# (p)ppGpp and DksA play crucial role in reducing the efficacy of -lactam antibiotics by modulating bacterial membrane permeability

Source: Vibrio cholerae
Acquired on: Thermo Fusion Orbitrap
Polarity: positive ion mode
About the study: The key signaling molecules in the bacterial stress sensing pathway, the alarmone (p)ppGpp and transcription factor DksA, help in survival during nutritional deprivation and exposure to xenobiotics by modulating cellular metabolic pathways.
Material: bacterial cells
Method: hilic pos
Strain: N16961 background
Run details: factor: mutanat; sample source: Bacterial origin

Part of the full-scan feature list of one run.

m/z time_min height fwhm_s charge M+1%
589.164 2.84 3.0e6 7 1 25
573.190 2.84 1.5e6 7 1 25
321.166 2.84 9.4e5 11 1 15
298.090 2.84 7.3e5 9 1 12
551.208 2.84 7.1e5 7 1 24
352.020 2.84 4.0e5 9 1 12
138.055 2.84 2.1e5 9 1 7
627.120 2.84 1.7e5 5 - -
334.161 2.87 1.1e6 9 1 14
186.076 2.87 3.3e5 9 1 8
336.046 2.87 1.3e5 9 1 12
387.151 2.90 1.5e5 5 - -
302.196 2.96 1.2e7 7 1 16
233.150 2.96 6.2e5 9 1 11
220.118 2.96 4.1e5 7 - -
258.170 2.96 2.3e5 12 - -
286.310 2.96 1.5e5 9 1 17
230.922 2.99 1.2e5 7 - -
139.050 3.02 2.5e6 5 1 6
219.134 3.02 4.1e5 5 1 10
290.171 3.02 2.8e5 7 1 13
345.213 3.02 2.1e5 9 1 17
263.139 3.02 1.7e5 7 - -
402.212 3.02 1.6e5 7 1 24
314.207 3.02 1.5e5 7 - -
203.139 3.02 1.5e5 7 1 9
359.229 3.02 1.2e5 14 1 17
285.083 3.05 1.7e6 7 1 11
323.039 3.05 9.3e5 9 1 11
153.041 3.05 7.8e5 7 1 5
300.192 3.05 2.4e5 7 1 15
256.300 3.05 2.1e5 7 - -
229.155 3.05 2.0e5 12 1 13
396.126 3.05 1.5e5 7 - -
246.145 3.05 1.5e5 7 - -
276.155 3.05 1.2e5 7 - -
258.279 3.08 4.5e6 7 1 18
112.051 3.08 3.1e6 16 1 4
360.995 3.08 2.7e5 7 1 13
260.160 3.08 2.7e5 11 1 14
369.322 3.08 2.2e5 5 - -
223.094 3.10 1.8e6 18 1 9
274.274 3.10 5.3e5 7 1 18
244.263 3.10 1.7e5 7 - -
150.006 3.13 2.6e5 19 - -
162.076 3.13 1.3e5 7 - -
291.228 3.13 1.2e5 7 - -
230.248 3.16 1.5e7 7 1 14
341.291 3.16 4.8e5 7 - -
186.222 3.16 2.7e5 7 - -
74.097 3.16 1.6e5 144 1 5
137.046 3.19 2.4e6 5 1 6
202.217 3.19 1.2e6 5 1 12
288.253 3.19 9.2e5 7 - -
202.180 3.19 7.7e5 5 1 13
244.227 3.19 3.6e5 5 - -
130.159 3.19 1.5e5 7 - -
246.243 3.19 1.3e5 12 1 14
380.976 3.22 1.2e5 39 1 15
380.131 3.25 8.9e5 11 1 15
221.170 3.37 2.3e5 10 2 19
613.081 3.37 1.3e5 31 1 26
345.000 3.37 1.1e5 35 - -
314.146 3.48 1.2e5 31 1 17
267.072 3.51 3.4e5 31 1 11
246.243 3.51 1.7e5 10 1 16
270.085 3.54 1.1e5 30 1 11
137.046 3.57 1.2e7 31 1 5
269.088 3.57 7.6e6 31 1 11
138.043 3.57 1.8e5 31 1 7
308.041 3.57 1.2e5 33 - -
202.180 3.60 1.8e7 23 1 12
307.044 3.60 8.1e6 33 1 11
537.169 3.60 2.8e6 28 1 23
575.125 3.60 1.7e6 30 1 23
291.070 3.60 5.3e5 33 - -
559.151 3.60 2.3e5 30 - -
305.028 3.60 2.0e5 31 - -
327.141 3.63 7.4e5 31 - -
420.137 3.66 4.7e5 14 1 18
458.093 3.69 2.7e5 14 1 17
152.057 3.84 3.3e6 25 1 5
302.196 3.84 2.8e6 12 1 16
190.013 3.86 1.7e6 21 1 5
174.039 3.86 1.4e5 19 1 6
341.062 3.89 1.3e5 16 1 11
139.050 4.07 6.9e5 9 1 7
112.896 4.13 3.0e5 51 - -
244.093 4.19 4.6e5 27 1 10
112.051 4.22 2.6e5 27 1 6
282.049 4.31 2.8e5 27 1 10
150.113 4.43 1.0e6 11 1 6
394.076 4.51 2.0e5 27 1 15
260.053 4.51 2.0e5 21 1 9
356.120 4.54 2.9e5 28 1 14
205.097 4.54 1.3e5 32 - -
120.081 4.57 4.7e5 35 1 9
166.086 4.60 1.8e6 35 1 10
285.083 4.72 1.8e5 11 1 12
323.039 4.72 1.4e5 11 1 8
153.041 4.72 1.2e5 14 1 7
132.102 4.75 2.3e6 34 1 7
86.097 4.78 4.2e5 44 1 5
284.099 4.84 1.2e7 25 1 11
322.055 4.84 3.5e6 28 1 11
152.057 4.84 3.4e6 25 1 6
137.046 4.84 5.5e5 7 1 6
342.152 4.84 2.8e5 21 1 13
285.096 4.84 1.9e5 25 1 8
269.088 4.84 1.3e5 7 - -
204.087 4.84 1.2e5 7 - -
282.083 4.84 1.1e5 23 1 10
306.081 4.90 2.7e5 28 1 11
589.173 4.90 1.2e5 23 1 21
567.191 4.93 1.1e6 21 1 21
605.147 4.93 7.5e5 23 1 22
247.058 5.11 4.1e6 7 1 7
285.014 5.11 1.0e6 9 1 7
322.970 5.11 3.8e5 11 1 6
569.020 5.11 3.1e5 7 1 13
307.044 5.11 2.1e5 16 1 9
269.040 5.11 1.7e5 9 1 7
306.996 5.11 1.3e5 11 1 6
606.976 5.11 1.2e5 9 - -
553.046 5.11 1.2e5 7 1 12
143.118 5.23 3.3e5 7 1 7
229.155 5.23 2.7e5 14 1 14
241.204 5.26 1.7e5 7 - -
150.059 5.29 8.6e5 18 1 6
186.160 5.29 2.0e5 7 - -
133.032 5.29 1.5e5 16 1 6
158.154 5.31 1.8e6 9 1 11
181.097 5.34 1.2e5 14 1 10
206.048 5.43 1.4e5 9 - -
80.050 5.49 1.7e5 347 - -
118.086 5.52 7.8e5 12 1 7
72.081 5.52 2.0e5 12 1 5
263.070 5.52 1.6e5 9 1 9
473.265 5.52 1.6e5 14 1 28
182.081 5.55 6.5e5 11 1 11
129.102 5.55 1.3e5 7 - -
199.108 5.58 1.3e5 11 - -
215.139 5.58 1.2e5 18 1 11
247.058 5.64 1.8e6 9 1 7
116.071 5.64 1.6e6 9 1 6
285.014 5.64 5.2e5 9 1 6
322.970 5.64 3.3e5 11 1 8
258.170 5.64 2.7e5 11 1 13
306.996 5.64 1.2e5 11 1 8
269.040 5.64 1.1e5 9 - -
159.113 5.67 1.7e5 9 - -
215.223 5.70 1.8e5 32 - -
203.223 5.73 3.0e5 25 1 12
181.028 5.73 2.5e5 50 - -
112.896 5.76 3.0e5 50 - -
140.002 5.76 2.8e5 48 1 6
136.940 5.79 4.1e5 34 - -
141.114 5.85 1.7e5 9 - -
261.145 5.94 1.8e5 12 1 13
161.092 5.94 1.5e5 9 1 7
139.098 5.94 1.2e5 9 - -
768.122 5.97 2.0e5 7 1 22
210.941 5.97 1.6e5 7 - -
401.061 6.00 1.3e5 7 - -
680.110 6.03 3.1e5 7 1 26
560.079 6.03 2.6e5 9 1 14
827.163 6.03 1.7e5 7 - -
718.066 6.03 1.7e5 7 - -
276.108 6.03 1.4e5 7 - -
408.981 6.03 1.3e5 7 - -
608.089 6.05 8.9e5 9 1 19
755.142 6.05 7.2e5 9 1 25
90.055 6.05 6.9e5 11 1 3
646.045 6.05 5.3e5 7 1 20
223.972 6.05 3.4e5 9 - -
247.129 6.05 3.1e5 11 - -
684.001 6.05 2.1e5 7 1 18
719.309 6.05 1.6e5 7 1 36
257.124 6.05 1.6e5 11 1 12
757.265 6.05 1.5e5 7 1 43
207.998 6.05 1.5e5 9 - -
285.085 6.05 1.3e5 7 - -
625.115 6.05 1.3e5 9 1 20
104.107 6.05 1.3e5 9 - -
359.265 6.05 1.3e5 9 - -
148.061 6.08 5.4e7 9 1 5
130.050 6.08 8.4e6 9 1 6
102.055 6.08 1.3e6 9 1 5
84.045 6.08 1.3e6 9 1 6
308.091 6.08 5.3e5 7 1 11
217.118 6.08 4.2e5 9 1 8
346.047 6.08 2.3e5 7 - -
149.058 6.08 2.0e5 9 - -
662.914 6.08 1.8e5 9 2 75
186.016 6.08 1.5e5 7 - -
648.272 6.08 1.4e5 7 1 31
193.143 6.08 1.3e5 285 - -
686.228 6.08 1.1e5 7 1 25
175.071 6.11 2.0e6 9 1 6
584.089 6.11 3.2e5 7 1 19
